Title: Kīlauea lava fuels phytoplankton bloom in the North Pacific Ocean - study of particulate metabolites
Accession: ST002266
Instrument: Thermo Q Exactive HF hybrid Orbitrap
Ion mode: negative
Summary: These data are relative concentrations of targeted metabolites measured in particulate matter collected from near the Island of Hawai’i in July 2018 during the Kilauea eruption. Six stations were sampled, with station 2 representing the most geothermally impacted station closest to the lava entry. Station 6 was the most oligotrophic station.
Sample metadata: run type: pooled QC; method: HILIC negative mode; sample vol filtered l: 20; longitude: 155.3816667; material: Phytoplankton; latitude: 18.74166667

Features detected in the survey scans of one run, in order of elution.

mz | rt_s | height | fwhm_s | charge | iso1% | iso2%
61.0366 | 148 | 7.3e4 | 5 | - | - | -
227.7553 | 149 | 1.3e5 | 23 | - | - | -
117.0910 | 149 | 6.6e4 | 31 | - | - | -
168.0494 | 150 | 2.7e5 | 302 | - | - | -
79.9562 | 150 | 1.1e5 | 64 | - | - | -
227.7582 | 150 | 7.4e4 | 7 | - | - | -
349.0030 | 150 | 5.7e4 | 6 | - | - | -
167.0569 | 151 | 2.8e5 | 275 | - | - | -
109.0396 | 151 | 1.5e5 | 7 | - | - | -
174.9541 | 151 | 1.4e5 | 21 | - | - | -
156.9432 | 151 | 1.0e5 | 80 | - | - | -
129.0548 | 151 | 6.2e4 | 8 | - | - | -
243.1601 | 152 | 7.3e4 | 6 | - | - | -
87.0075 | 152 | 7.3e4 | 9 | - | - | -
60.9667 | 153 | 1.3e5 | 4 | - | - | -
214.0802 | 154 | 3.0e5 | 24 | - | - | -
258.0986 | 154 | 1.0e5 | 23 | - | - | -
117.0183 | 154 | 6.7e4 | 26 | - | - | -
313.9315 | 154 | 5.7e4 | 6 | - | - | -
61.1146 | 155 | 2.8e5 | 7 | - | - | -
61.0099 | 156 | 9.7e4 | 5 | - | - | -
82.9529 | 156 | 7.7e4 | 22 | - | - | -
74.9926 | 157 | 2.9e5 | 17 | - | - | -
61.1144 | 158 | 2.9e5 | 6 | - | - | -
60.9571 | 158 | 1.7e5 | 47 | - | - | -
212.8724 | 160 | 8.3e4 | 12 | - | - | -
63.9995 | 160 | 6.6e4 | 10 | - | - | -
196.0646 | 160 | 5.8e4 | 9 | - | - | -
125.8990 | 161 | 1.0e5 | 92 | - | - | -
428.8370 | 161 | 6.0e4 | 12 | - | - | -
227.7542 | 162 | 1.4e5 | 10 | - | - | -
60.9738 | 162 | 8.5e4 | 10 | - | - | -
137.9396 | 163 | 1.3e5 | 37 | - | - | -
109.0397 | 163 | 1.2e5 | 5 | - | - | -
233.1544 | 163 | 8.7e4 | 19 | - | - | -
148.1123 | 163 | 8.0e4 | 22 | - | - | -
87.0075 | 163 | 6.0e4 | 5 | - | - | -
337.3313 | 163 | 5.1e4 | 8 | - | - | -
186.1131 | 164 | 1.5e5 | 23 | - | - | -
61.0100 | 164 | 1.1e5 | 6 | - | - | -
286.9124 | 165 | 1.2e5 | 18 | - | - | -
115.0390 | 165 | 8.0e4 | 21 | - | - | -
562.8747 | 166 | 1.2e5 | 27 | - | - | -
61.9981 | 166 | 1.2e5 | 7 | - | - | -
346.8722 | 166 | 1.1e5 | 83 | - | - | -
61.0358 | 166 | 1.1e5 | 7 | - | - | -
89.0232 | 166 | 1.1e5 | 27 | - | - | -
61.0269 | 167 | 1.9e5 | 20 | - | - | -
132.8669 | 167 | 1.0e5 | 24 | - | - | -
136.9358 | 167 | 7.2e4 | 7 | - | - | -
61.0170 | 168 | 1.7e5 | 7 | - | - | -
265.1483 | 168 | 1.3e5 | 22 | - | - | -
311.1690 | 168 | 7.1e4 | 27 | - | - | -
239.1132 | 168 | 6.1e4 | 20 | - | - | -
60.9670 | 169 | 1.4e5 | 8 | - | - | -
84.0079 | 169 | 8.5e4 | 18 | - | - | -
165.0187 | 170 | 6.4e4 | 16 | - | - | -
206.1630 | 171 | 8.9e4 | 14 | - | - | -
246.0574 | 171 | 8.6e4 | 37 | - | - | -
61.0363 | 173 | 1.8e5 | 12 | - | - | -
61.0090 | 173 | 8.0e4 | 7 | - | - | -
60.8706 | 175 | 1.9e5 | 9 | - | - | -
227.7498 | 175 | 1.3e5 | 39 | - | - | -
61.0043 | 177 | 1.5e5 | 18 | - | - | -
60.9795 | 177 | 1.4e5 | 28 | - | - | -
238.1088 | 177 | 8.4e4 | 25 | - | - | -
298.9569 | 179 | 1.1e5 | 8 | - | - | -
143.0705 | 179 | 5.2e4 | 8 | - | - | -
126.9862 | 180 | 2.1e5 | 8 | - | - | -
60.9574 | 180 | 1.3e5 | 10 | - | - | -
426.8392 | 180 | 1.2e5 | 8 | - | - | -
325.1849 | 180 | 9.4e4 | 37 | - | - | -
348.8699 | 180 | 1.0e5 | 28 | - | - | -
214.8323 | 180 | 5.3e4 | 8 | - | - | -
227.7525 | 181 | 1.2e5 | 6 | - | - | -
98.9547 | 181 | 1.1e5 | 15 | - | - | -
98.0236 | 181 | 8.0e4 | 14 | - | - | -
226.1085 | 181 | 6.2e4 | 6 | - | - | -
109.0397 | 181 | 6.1e4 | 8 | - | - | -
286.9124 | 182 | 7.7e4 | 28 | - | - | -
61.0169 | 183 | 1.5e5 | 17 | - | - | -
125.8990 | 183 | 1.1e5 | 16 | - | - | -
203.8686 | 183 | 6.0e4 | 12 | - | - | -
61.0029 | 184 | 1.4e5 | 5 | - | - | -
60.9666 | 184 | 1.1e5 | 8 | - | - | -
79.9561 | 185 | 1.2e5 | 33 | - | - | -
268.0715 | 185 | 7.5e4 | 5 | - | - | -
157.0150 | 186 | 3.5e5 | 49 | - | - | -
112.9982 | 186 | 1.0e5 | 83 | - | - | -
88.0029 | 186 | 7.4e4 | 12 | - | - | -
127.0027 | 186 | 6.7e4 | 12 | - | - | -
214.0803 | 187 | 2.9e5 | 17 | - | - | -
140.0095 | 187 | 2.5e5 | 23 | - | - | -
209.0453 | 188 | 9.7e4 | 15 | - | - | -
60.9738 | 189 | 1.1e5 | 19 | - | - | -
239.1129 | 189 | 5.7e4 | 17 | - | - | -
75.0076 | 190 | 3.2e5 | 55 | - | - | -
93.0334 | 190 | 3.0e5 | 60 | - | - | -
60.8694 | 190 | 3.0e5 | 4 | - | - | -
283.6294 | 190 | 8.9e4 | 59 | - | - | -
312.1714 | 190 | 7.1e4 | 9 | - | - | -
156.9957 | 191 | 7.8e4 | 27 | - | - | -
117.0910 | 191 | 6.9e4 | 32 | - | - | -
214.0799 | 192 | 2.8e5 | 26 | - | - | -
212.8724 | 192 | 7.5e4 | 7 | - | - | -
246.0576 | 192 | 6.8e4 | 24 | - | - | -
186.0374 | 192 | 6.2e4 | 11 | - | - | -
280.2648 | 193 | 1.1e5 | 92 | - | - | -
265.1576 | 193 | 8.8e4 | 20 | - | - | -
61.0360 | 194 | 1.2e5 | 10 | - | - | -
196.9033 | 194 | 7.0e4 | 35 | - | - | -
281.2489 | 194 | 6.3e4 | 7 | - | - | -
265.1483 | 195 | 1.1e5 | 24 | - | - | -
411.0903 | 196 | 1.4e5 | 15 | - | - | -
148.1123 | 196 | 7.9e4 | 29 | - | - | -
182.0123 | 196 | 1.8e5 | 20 | - | - | -
121.9818 | 197 | 1.5e5 | 7 | - | - | -
84.0079 | 198 | 9.7e4 | 20 | - | - | -
348.8703 | 198 | 6.5e4 | 6 | - | - | -
117.0183 | 199 | 8.0e4 | 15 | - | - | -
107.0352 | 200 | 1.8e5 | 11 | - | - | -
227.7510 | 200 | 9.0e4 | 13 | - | - | -
137.0266 | 200 | 8.3e4 | 46 | - | - | -
72.9919 | 201 | 8.4e4 | 17 | - | - | -
129.0547 | 202 | 6.6e4 | 23 | - | - | -
60.8694 | 203 | 3.3e5 | 20 | - | - | -
227.7465 | 204 | 1.2e5 | 17 | - | - | -
214.0802 | 206 | 2.8e5 | 39 | - | - | -
196.9100 | 206 | 2.8e5 | 13 | - | - | -
87.0076 | 206 | 6.7e4 | 5 | - | - | -
286.9125 | 207 | 1.0e5 | 43 | - | - | -
268.0714 | 207 | 9.4e4 | 12 | - | - | -
226.1084 | 207 | 5.3e4 | 9 | - | - | -
136.9358 | 207 | 4.7e4 | 5 | - | - | -
109.0397 | 208 | 2.9e5 | 6 | - | - | -
126.9040 | 208 | 1.8e5 | 10 | - | - | -
133.9908 | 208 | 1.3e5 | 15 | - | - | -
199.1699 | 208 | 1.0e5 | 52 | - | - | -
61.0090 | 209 | 1.2e5 | 13 | - | - | -
115.0390 | 209 | 7.1e4 | 19 | - | - | -
93.0447 | 209 | 5.8e4 | 6 | - | - | -
154.9922 | 210 | 1.1e5 | 18 | - | - | -
201.1241 | 211 | 1.2e5 | 16 | - | - | -
60.9739 | 211 | 1.1e5 | 26 | - | - | -
96.9764 | 211 | 3.5e5 | 34 | - | - | -
60.9741 | 211 | 1.1e5 | 30 | - | - | -
238.1086 | 211 | 8.0e4 | 6 | - | - | -
311.1692 | 211 | 7.7e4 | 20 | - | - | -
60.9766 | 212 | 9.7e4 | 19 | - | - | -
273.0761 | 212 | 4.7e4 | 7 | - | - | -
129.0912 | 213 | 8.3e4 | 4 | - | - | -
212.9372 | 213 | 6.4e4 | 9 | - | - | -
61.0040 | 214 | 1.3e5 | 17 | - | - | -
61.0097 | 214 | 1.0e5 | 14 | - | - | -
60.9572 | 215 | 1.9e5 | 16 | - | - | -
239.1130 | 216 | 7.0e4 | 24 | - | - | -
61.0094 | 218 | 1.1e5 | 46 | - | - | -
98.0236 | 218 | 7.7e4 | 6 | - | - | -
117.0183 | 218 | 5.7e4 | 8 | - | - | -
61.0271 | 219 | 1.9e5 | 22 | - | - | -
192.9110 | 220 | 7.7e4 | 17 | - | - | -
141.0740 | 221 | 2.6e5 | 8 | - | - | -
60.8705 | 221 | 1.8e5 | 6 | - | - | -
109.0396 | 221 | 1.5e5 | 10 | - | - | -
61.0358 | 221 | 1.5e5 | 13 | - | - | -
152.0345 | 221 | 9.9e4 | 23 | - | - | -
246.0573 | 222 | 6.6e4 | 7 | - | - | -
132.8669 | 222 | 6.4e4 | 7 | - | - | -
283.6295 | 223 | 8.6e4 | 313 | - | - | -
473.2833 | 224 | 1.2e5 | 84 | - | - | -
117.0910 | 224 | 6.1e4 | 5 | - | - | -
187.1082 | 225 | 8.7e4 | 30 | - | - | -
93.0447 | 225 | 8.4e4 | 24 | - | - | -
348.8700 | 225 | 7.0e4 | 8 | - | - | -
137.0347 | 225 | 1.3e5 | 20 | - | - | -
118.9258 | 227 | 8.0e4 | 32 | - | - | -
221.0819 | 228 | 1.2e5 | 12 | - | - | -
217.1192 | 231 | 7.7e4 | 9 | - | - | -
239.1132 | 231 | 6.6e4 | 9 | - | - | -
87.0076 | 231 | 6.5e4 | 8 | - | - | -
227.7490 | 232 | 1.1e5 | 10 | - | - | -
338.9099 | 233 | 1.0e5 | 10 | - | - | -
156.9957 | 233 | 8.8e4 | 19 | - | - | -
124.9904 | 233 | 7.9e4 | 80 | - | - | -
129.0911 | 233 | 7.0e4 | 9 | - | - | -
61.1147 | 234 | 3.3e5 | 10 | - | - | -
61.0093 | 234 | 1.2e5 | 21 | - | - | -
72.9919 | 234 | 7.0e4 | 18 | - | - | -
61.0169 | 236 | 1.5e5 | 9 | - | - | -
233.1545 | 236 | 6.1e4 | 18 | - | - | -
186.1131 | 237 | 1.3e5 | 8 | - | - | -
194.9102 | 238 | 9.4e4 | 12 | - | - | -
196.9034 | 238 | 6.9e4 | 7 | - | - | -
227.7457 | 239 | 1.3e5 | 26 | - | - | -
325.1848 | 239 | 8.9e4 | 46 | - | - | -
426.8390 | 239 | 6.6e4 | 8 | - | - | -
214.0808 | 240 | 2.6e5 | 49 | - | - | -
268.0715 | 240 | 1.0e5 | 50 | - | - | -
61.0040 | 241 | 1.3e5 | 9 | - | - | -
249.9703 | 242 | 2.7e5 | 225 | - | - | -
